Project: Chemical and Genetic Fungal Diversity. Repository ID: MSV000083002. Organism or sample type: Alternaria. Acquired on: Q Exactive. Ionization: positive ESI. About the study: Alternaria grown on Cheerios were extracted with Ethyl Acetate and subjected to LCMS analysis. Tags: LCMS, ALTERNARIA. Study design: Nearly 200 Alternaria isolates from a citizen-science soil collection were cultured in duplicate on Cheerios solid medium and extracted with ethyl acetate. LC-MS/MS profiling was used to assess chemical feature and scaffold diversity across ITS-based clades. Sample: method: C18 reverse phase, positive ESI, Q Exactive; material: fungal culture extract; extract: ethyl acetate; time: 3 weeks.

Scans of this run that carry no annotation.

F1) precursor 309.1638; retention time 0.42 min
127.0724 192
136.0616 860
139.0724 999
151.0724 901
171.0986 114
183.0985 161
207.0644 49
212.9716 49
226.9508 48
230.9823 57
231.0649 43
268.1039 132

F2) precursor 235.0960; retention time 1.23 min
147.0551 56
161.0957 149
174.0671 77
175.0751 307
179.1060 53
185.0593 144
189.0550 42
189.0906 341
191.0699 282
193.0490 77
207.0648 177
211.9408 43
217.0497 74
217.0852 999
218.0890 65
235.0941 692

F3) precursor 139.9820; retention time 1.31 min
80.9449 85
95.0489 41
97.0647 48
98.9553 41
116.9659 999
117.9657 56
139.9819 658

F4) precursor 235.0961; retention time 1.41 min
110.0600 61
147.0551 67
161.0596 49
161.0957 182
174.0672 83
175.0749 289
179.1064 51
185.0594 137
189.0906 319
191.0699 282
193.0488 76
207.0647 164
211.9415 42
217.0493 86
217.0853 999
218.0893 64
226.0376 41
235.0940 680

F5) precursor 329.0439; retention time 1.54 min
109.1011 51
203.0011 213
221.0117 836
222.0152 59
224.9864 44
225.9857 130
226.9816 999
239.0224 554
244.9923 109
257.0329 91
265.0016 212
283.0121 762
284.0160 46
288.9816 320
301.0225 173
306.0282 49

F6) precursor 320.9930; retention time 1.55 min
163.1111 77
191.0280 85
207.0220 110
210.9683 78
231.0008 109
235.0176 683
235.9763 792
236.0193 146
236.9814 83
238.9632 72
253.9867 118
256.9077 79
256.9732 79
257.0810 97
274.9900 73
279.0440 78
291.0288 93
297.0179 502
297.9765 999
298.9823 119
303.0286 83
303.9902 87

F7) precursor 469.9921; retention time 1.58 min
218.9740 51
236.9840 49
239.0279 62
320.0118 46
345.9915 999
346.9944 153
364.0020 331
365.0064 45
407.9918 448
408.9936 61
426.0027 65
469.9922 548

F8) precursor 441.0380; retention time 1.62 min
317.0381 999
318.0416 112
335.0488 166
379.0387 260
441.0384 392

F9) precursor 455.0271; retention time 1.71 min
203.0012 184
221.0117 999
239.0223 680
257.0333 108
265.0009 220
283.0117 683
301.0224 169
413.2655 153
455.0274 43

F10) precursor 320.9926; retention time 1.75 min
149.0231 71
191.0280 82
207.0219 92
207.9812 66
211.9759 80
235.0176 634
235.9763 718
236.0202 114
236.9820 72
238.9627 91
253.9874 113
256.9742 111
257.0797 77
261.0172 62
274.9895 66
290.0354 70
291.0287 143
297.0180 416
297.9763 999
298.9821 168
303.0290 93
303.9901 99

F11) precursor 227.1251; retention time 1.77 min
149.0230 57
151.0723 852
163.9399 54
165.0880 999
167.0699 472
181.9503 44
195.0985 230
197.1144 44
209.1166 146
227.1262 82

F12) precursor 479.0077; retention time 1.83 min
147.0439 45
226.9813 375
288.9808 45
355.0073 999
356.0098 126
374.9969 40
417.0089 305
436.9984 49
479.0061 128
